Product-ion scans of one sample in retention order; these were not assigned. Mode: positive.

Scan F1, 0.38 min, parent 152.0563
[107.0352,105];[109.0514,54];[110.0356,426];[110.9770,54];[128.0441,142];[134.0457,84];[135.0290,999];[136.0141,61];[136.0320,49];[152.0553,206]

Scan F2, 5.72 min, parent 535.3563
[251.1362,53];[307.2092,680];[308.2149,96];[333.1829,70];[355.2586,55];[449.3234,158];[450.3294,74];[465.2560,211];[466.2559,56];[535.3577,999]

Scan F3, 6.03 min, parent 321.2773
[127.0701,40];[139.0701,47];[149.0124,40];[209.1501,999];[210.1522,132];[321.2745,176]

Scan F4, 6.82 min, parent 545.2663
[104.1071,251];[125.0004,63];[146.9806,54];[184.0729,999];[185.0750,55];[258.1076,32];[337.2758,49];[367.1937,32];[483.2483,252];[484.2542,96];[485.2534,30];[503.1866,86];[505.2337,139];[526.3315,74];[542.3220,42]

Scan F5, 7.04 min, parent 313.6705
[104.1080,539];[105.0327,164];[112.9917,343];[125.0013,110];[131.0016,318];[139.0319,134];[149.0112,313];[149.0585,300];[167.0210,112];[167.0406,119];[172.9544,147];[180.9551,121];[184.0732,999];[198.9661,171];[210.9656,189];[216.9770,213];[228.9779,267];[276.0544,125]

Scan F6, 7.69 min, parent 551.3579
[173.0210,36];[184.0730,999];[185.0735,54];[367.3225,98];[551.3544,368]

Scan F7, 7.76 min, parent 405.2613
[307.1861,202];[339.2262,52];[405.2599,999]

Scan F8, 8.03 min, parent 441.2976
[441.2969,999]

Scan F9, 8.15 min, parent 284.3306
[171.0473,53];[201.0561,151];[284.3324,999]

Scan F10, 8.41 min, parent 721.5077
[184.0711,108];[721.5073,999]

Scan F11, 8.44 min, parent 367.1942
[93.0698,38];[123.0125,62];[209.0531,54];[277.1154,41];[367.1956,999]

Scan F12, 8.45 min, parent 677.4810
[133.1031,15];[184.0743,61];[231.1465,20];[287.1838,24];[331.2138,46];[349.2356,18];[350.2579,104];[350.7595,60];[351.2292,85];[353.1852,14];[353.2656,326];[367.1950,157];[368.2004,23];[369.2227,24];[405.2632,16];[677.4824,999]

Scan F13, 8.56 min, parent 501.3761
[339.2160,27];[501.3762,999]

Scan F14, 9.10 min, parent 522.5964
[184.0730,141];[270.3198,34];[520.5824,51];[522.5991,999]

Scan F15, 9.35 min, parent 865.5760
[184.0724,113];[265.2548,42];[267.2686,43];[341.3133,39];[603.5400,45];[604.5385,32];[605.5520,999];[606.5548,430];[607.5609,101];[808.6008,34]

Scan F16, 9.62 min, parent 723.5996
[147.1161,40];[184.0735,409];[185.0777,29];[279.2671,49];[361.2719,153];[362.2807,58];[364.2614,30];[579.5389,49];[723.6016,999]

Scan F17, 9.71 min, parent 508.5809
[85.0294,63];[163.0166,43];[508.5815,999]

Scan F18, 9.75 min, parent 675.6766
[184.0729,999];[185.0761,62];[303.3044,67];[321.3149,136];[322.3191,37];[338.3418,577];[339.3452,145]

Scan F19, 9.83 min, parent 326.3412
[74.0619,39];[86.0974,23];[124.9989,37];[184.0724,196];[264.2699,143];[284.2933,50];[285.3007,24];[326.3417,999]

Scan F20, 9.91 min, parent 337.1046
[124.9995,213];[184.0468,71];[184.0738,999];[264.2693,720];[265.2718,133];[337.1043,116]

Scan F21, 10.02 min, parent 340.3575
[86.0982,8];[88.0761,129];[124.9996,20];[184.0723,47];[264.2701,30];[265.2712,7];[270.3120,11];[338.3401,50];[340.3576,999]

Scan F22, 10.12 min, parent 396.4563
[184.0744,129];[264.2697,60];[396.4560,999]

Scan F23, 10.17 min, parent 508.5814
[507.3262,45];[508.5827,999]

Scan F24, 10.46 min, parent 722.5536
[184.0733,44];[581.4921,12];[582.4946,10];[719.5349,5];[722.5544,999]

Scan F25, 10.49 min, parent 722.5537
[184.0736,136];[185.0734,21];[186.0774,14];[385.2794,11];[386.2722,10];[581.4918,97];[582.4990,33];[719.5698,18];[722.5543,999]

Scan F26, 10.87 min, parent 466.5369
[251.0817,120];[252.0854,57];[351.1910,40];[352.2133,56];[463.3240,45];[466.5348,999]

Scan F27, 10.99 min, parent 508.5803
[266.2867,86];[278.2827,46];[284.2993,79];[494.4966,218];[495.5046,47];[508.5834,999]

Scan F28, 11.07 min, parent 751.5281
[184.0733,239];[185.0749,17];[361.2738,28];[363.2917,15];[607.5164,34];[608.5071,14];[611.5065,23];[751.5276,999]

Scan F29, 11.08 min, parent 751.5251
[184.0732,155];[751.5297,999]

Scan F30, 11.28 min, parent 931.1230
[87.0446,32];[200.1195,30];[359.2072,25];[417.2458,33];[475.2816,42];[533.3271,30];[591.3693,58];[649.4155,39];[707.4555,34];[765.4895,57];[766.5030,26];[823.5357,34];[928.1759,24];[928.6481,33];[931.1176,999]

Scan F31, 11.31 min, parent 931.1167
[87.0452,29];[117.0923,29];[475.2820,39];[533.3346,37];[591.3722,45];[607.5556,29];[649.4060,38];[707.4489,36];[765.4927,34];[823.5368,73];[881.5879,35];[928.1386,37];[928.6351,52];[929.1418,27];[931.1176,999]

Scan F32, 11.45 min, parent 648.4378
[337.1052,50];[438.2937,56];[467.3110,48];[505.3317,57];[621.4286,59];[632.4360,52];[648.4379,999]

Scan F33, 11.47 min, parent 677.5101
[184.0724,81];[677.5095,999]

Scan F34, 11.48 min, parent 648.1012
[475.2902,49];[648.1028,999]

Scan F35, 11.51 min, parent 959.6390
[200.1227,34];[605.5491,53];[649.4120,46];[707.4498,35];[765.4902,61];[823.5414,62];[881.5706,38];[939.6343,36];[957.1552,55];[959.6410,999]

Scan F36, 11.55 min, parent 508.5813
[256.2554,45];[508.5847,999]

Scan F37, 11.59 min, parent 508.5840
[507.3329,49];[508.5817,999]

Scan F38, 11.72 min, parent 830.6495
[669.6106,15];[830.6492,999]

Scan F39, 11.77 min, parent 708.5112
[439.1926,55];[495.2649,528];[496.2681,195];[497.2705,34];[551.3279,722];[552.3343,222];[553.3375,70];[607.3917,999];[608.3953,350];[609.4017,63];[663.3765,37];[663.4543,790];[664.4589,431];[665.4604,119];[708.5127,61]

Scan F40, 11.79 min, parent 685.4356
[685.4354,999]

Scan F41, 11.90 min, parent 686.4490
[394.7439,27];[475.2897,28];[510.3192,27];[533.3282,40];[568.3610,28];[670.7662,39];[671.1129,41];[671.4330,34];[683.4414,31];[686.4499,999]

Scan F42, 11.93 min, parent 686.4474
[359.2031,37];[423.2669,47];[452.2890,34];[533.3275,48];[591.3682,39];[649.4122,46];[670.7857,50];[671.1135,39];[686.4485,999]

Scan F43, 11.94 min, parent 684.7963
[417.2372,725];[423.2616,548];[423.7732,999];[510.3356,554];[615.4941,481];[671.1262,615]

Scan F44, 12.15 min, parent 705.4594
[365.2244,83];[452.2857,85];[475.2870,85];[481.3112,78];[510.3270,105];[533.3232,54];[592.3683,68];[641.5073,168];[649.4118,55];[690.1343,60];[690.4755,78];[690.7933,66];[705.4585,999]

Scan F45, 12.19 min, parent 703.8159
[394.7440,796];[423.7691,672];[690.1190,919];[690.4633,999]

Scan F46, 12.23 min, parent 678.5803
[184.0718,20];[678.5809,999]

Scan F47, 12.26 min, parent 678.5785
[675.5272,105];[676.5385,55];[678.5781,999]

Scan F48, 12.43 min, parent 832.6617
[830.6041,9];[832.6642,999]

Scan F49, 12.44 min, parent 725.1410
[481.3093,60];[533.3268,62];[539.3548,69];[685.4393,76];[709.4711,65];[725.1475,999]

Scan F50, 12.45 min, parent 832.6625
[832.4292,16];[832.6639,999];[832.7599,10]

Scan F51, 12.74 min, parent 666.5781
[663.5452,39];[666.5814,999]

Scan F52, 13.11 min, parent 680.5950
[184.0733,156];[185.0771,10];[677.4222,8];[677.5537,10];[678.4873,9];[680.5945,999]

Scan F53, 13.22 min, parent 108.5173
[57.9376,773];[97.0099,999];[101.9469,429]

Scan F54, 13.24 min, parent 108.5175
[57.9375,983];[72.9388,485];[88.0060,330];[90.9473,669];[97.0109,999];[99.9465,534];[101.9477,416];[106.0161,889]

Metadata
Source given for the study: food metagenome
Mass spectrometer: maXis
Treatment: raw
Method: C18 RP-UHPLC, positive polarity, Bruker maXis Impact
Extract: ethanol
Material: xxs trout (fins 16)
Title: GFOP - Food - Plate5 meat
